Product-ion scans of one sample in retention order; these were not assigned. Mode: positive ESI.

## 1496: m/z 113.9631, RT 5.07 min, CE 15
82.9263 (100)

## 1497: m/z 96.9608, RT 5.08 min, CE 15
63.7135 (100)

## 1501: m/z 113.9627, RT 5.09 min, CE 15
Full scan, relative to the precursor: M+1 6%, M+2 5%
50.5861 (65), 54.4684 (51), 65.2682 (78), 65.6846 (100), 91.8954 (68)

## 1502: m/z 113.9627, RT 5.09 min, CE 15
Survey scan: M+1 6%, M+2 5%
76.3917 (100)

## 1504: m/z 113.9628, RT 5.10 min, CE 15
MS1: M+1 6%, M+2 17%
58.2619 (96), 63.2591 (70), 67.2340 (100), 68.9342 (59), 81.5550 (56), 85.5981 (66), 92.0452 (81)

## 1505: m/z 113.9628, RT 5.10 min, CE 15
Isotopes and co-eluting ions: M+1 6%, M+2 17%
54.8413 (100)

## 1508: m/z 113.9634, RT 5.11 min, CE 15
52.8716 (63), 58.4196 (100), 61.1372 (85), 68.9806 (40), 77.2602 (31), 85.8530 (42), 95.4138 (29), 96.6787 (33), 105.6136 (40), 106.6884 (63), 106.8053 (56)

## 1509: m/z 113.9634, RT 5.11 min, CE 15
108.6929 (100)

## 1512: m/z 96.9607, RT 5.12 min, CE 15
51.1715 (100), 57.2536 (60), 57.3326 (42), 63.9172 (29), 65.8735 (77), 66.8877 (31), 67.3856 (46), 72.5824 (42), 73.2412 (54), 73.7205 (31), 83.3734 (62), 87.8758 (62), 94.4363 (85)

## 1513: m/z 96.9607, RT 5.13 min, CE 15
91.0946 (100)

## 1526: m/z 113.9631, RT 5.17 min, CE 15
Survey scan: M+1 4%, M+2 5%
51.6375 (50), 53.5635 (47), 54.6075 (97), 57.8276 (100), 71.2304 (41), 74.0081 (76), 86.8307 (56), 91.0252 (50), 97.0784 (56), 98.6335 (44), 101.3367 (88), 107.2157 (76)

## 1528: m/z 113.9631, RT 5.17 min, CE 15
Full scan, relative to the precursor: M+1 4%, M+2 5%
98.9851 (100)

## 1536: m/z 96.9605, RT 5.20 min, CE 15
67.2875 (47), 75.4963 (47), 78.0865 (53), 79.6413 (64), 86.9562 (60), 88.5695 (97), 88.6953 (50), 89.8081 (100)

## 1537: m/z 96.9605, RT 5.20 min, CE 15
63.4004 (100), 88.1723 (79)

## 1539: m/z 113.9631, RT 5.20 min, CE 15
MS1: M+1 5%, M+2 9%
51.9068 (65), 72.0824 (99), 76.9412 (73), 100.9459 (96), 107.0259 (100)

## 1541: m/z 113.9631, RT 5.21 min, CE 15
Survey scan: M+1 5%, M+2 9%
61.7821 (100)

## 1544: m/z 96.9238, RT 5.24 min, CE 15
50.7402 (26), 65.2785 (25), 76.9585 (36), 82.7138 (100)

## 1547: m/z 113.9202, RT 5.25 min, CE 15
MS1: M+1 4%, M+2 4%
52.7366 (100), 70.3513 (58), 74.2907 (53), 88.1656 (44), 88.9749 (96)

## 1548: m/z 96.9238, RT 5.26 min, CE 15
56.9710 (100)

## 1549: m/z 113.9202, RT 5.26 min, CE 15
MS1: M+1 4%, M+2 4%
65.4032 (100), 100.6460 (51)

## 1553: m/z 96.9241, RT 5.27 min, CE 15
51.7797 (88), 58.7244 (85), 68.2161 (100)

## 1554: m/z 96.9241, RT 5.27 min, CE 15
76.1513 (100)

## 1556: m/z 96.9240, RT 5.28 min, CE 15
52.1316 (100), 53.5440 (30), 57.7347 (17), 68.2044 (85), 70.4797 (26), 72.3819 (37), 81.8362 (34), 93.0780 (40), 93.4500 (21)

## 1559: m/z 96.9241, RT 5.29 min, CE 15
50.0888 (67), 69.6244 (36), 72.3953 (52), 94.3272 (100)

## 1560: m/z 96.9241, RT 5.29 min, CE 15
66.6656 (73), 79.9223 (100)

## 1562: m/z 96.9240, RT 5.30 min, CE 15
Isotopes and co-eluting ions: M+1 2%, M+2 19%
61.2802 (54), 67.1121 (37), 75.5332 (100), 92.0712 (34)

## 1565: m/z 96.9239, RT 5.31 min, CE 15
59.2513 (41), 61.8322 (44), 74.9568 (59), 94.3497 (100)

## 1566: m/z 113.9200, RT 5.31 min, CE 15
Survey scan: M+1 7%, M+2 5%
57.9109 (53), 69.5078 (100)

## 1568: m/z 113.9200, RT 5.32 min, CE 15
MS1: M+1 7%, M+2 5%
72.9076 (100), 106.7243 (71)

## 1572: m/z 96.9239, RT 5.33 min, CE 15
50.3480 (100), 51.6927 (41), 58.7278 (66), 59.7125 (39), 60.0562 (82), 84.9264 (68), 86.2107 (73), 92.6986 (45)

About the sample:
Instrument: Waters SYNAPT G2-S
